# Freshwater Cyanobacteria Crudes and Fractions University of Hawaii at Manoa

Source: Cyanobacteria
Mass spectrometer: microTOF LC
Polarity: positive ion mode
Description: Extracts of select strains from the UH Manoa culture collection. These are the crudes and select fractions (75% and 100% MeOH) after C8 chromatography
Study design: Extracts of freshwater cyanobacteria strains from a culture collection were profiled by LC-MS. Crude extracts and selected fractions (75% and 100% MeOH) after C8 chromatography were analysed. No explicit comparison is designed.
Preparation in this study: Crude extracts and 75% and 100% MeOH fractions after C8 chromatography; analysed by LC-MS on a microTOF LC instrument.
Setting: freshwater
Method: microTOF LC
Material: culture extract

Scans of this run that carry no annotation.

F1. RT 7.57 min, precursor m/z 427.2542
mz: [427.2563, 301.1452, 302.1505, 311.2941, 189.0219, 315.1251, 385.1901, 316.1316, 221.1116, 241.1090]
intensity: [100, 83, 12, 11, 10, 9, 6, 5, 4, 4]

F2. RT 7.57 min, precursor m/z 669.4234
mz: [669.4247, 497.3144, 413.1723, 498.3144, 313.2775, 337.2085, 667.3992, 622.0271, 657.2353, 294.1782]
intensity: [100, 18, 6, 5, 4, 4, 3, 3, 3, 2]

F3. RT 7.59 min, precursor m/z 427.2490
mz: [427.2496, 301.1434, 425.2889, 302.1477, 311.2989, 333.7599, 303.1343, 337.2119, 316.1229]
intensity: [100, 86, 77, 22, 3, 2, 2, 2, 2]

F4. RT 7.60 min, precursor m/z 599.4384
mz: [337.2077, 319.1975, 338.2122, 320.2006, 355.2225, 339.2125, 505.3876]
intensity: [100, 42, 15, 9, 3, 2, 2]

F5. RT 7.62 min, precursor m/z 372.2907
mz: [369.2986, 370.3065, 372.2890, 324.3272, 313.2054, 337.1878, 243.1126, 338.2118, 229.9279, 247.1046]
intensity: [100, 37, 16, 8, 4, 4, 4, 4, 3, 3]

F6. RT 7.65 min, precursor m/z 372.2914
mz: [369.2992, 370.3048, 285.1195, 348.0359, 311.2905, 279.9976, 324.2969, 326.2215, 352.2107, 211.0762]
intensity: [100, 30, 9, 9, 7, 7, 7, 7, 6, 6]

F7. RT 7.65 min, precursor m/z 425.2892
mz: [425.2881, 353.2411, 337.2036, 384.2102, 219.0689, 329.8700, 407.8717, 312.1234, 301.1269, 311.0993]
intensity: [100, 15, 14, 14, 13, 12, 12, 11, 11, 11]

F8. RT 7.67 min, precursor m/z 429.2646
mz: [429.2629, 317.1368, 427.2517, 301.1470, 426.2998, 385.2652, 372.2516, 319.1851, 391.6981, 375.2092]
intensity: [100, 38, 21, 12, 8, 7, 7, 7, 6, 6]

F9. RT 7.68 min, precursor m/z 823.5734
mz: [823.5784, 429.2643, 430.2701, 539.2905, 313.2845, 647.4826, 431.2612, 641.5237, 349.1666, 314.2721]
intensity: [100, 40, 21, 10, 10, 8, 7, 6, 5, 5]

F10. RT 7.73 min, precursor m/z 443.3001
mz: [441.2991, 315.1650, 288.1847, 319.2360, 365.1157, 333.2012, 277.2099, 386.3419, 325.2091, 344.8087]
intensity: [100, 49, 28, 25, 23, 22, 20, 20, 18, 18]

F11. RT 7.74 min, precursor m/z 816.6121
mz: [184.0778, 427.2493, 798.6036, 591.4959, 814.5941, 313.2731, 592.4905, 816.6133, 799.6127, 579.2803]
intensity: [100, 83, 48, 48, 28, 25, 22, 18, 15, 15]

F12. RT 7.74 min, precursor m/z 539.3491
mz: [539.3550, 465.2739, 263.0254, 282.2851, 536.3680, 388.1860, 537.3582, 282.1243, 363.2180, 508.3288]
intensity: [100, 7, 6, 5, 5, 5, 5, 4, 4, 4]
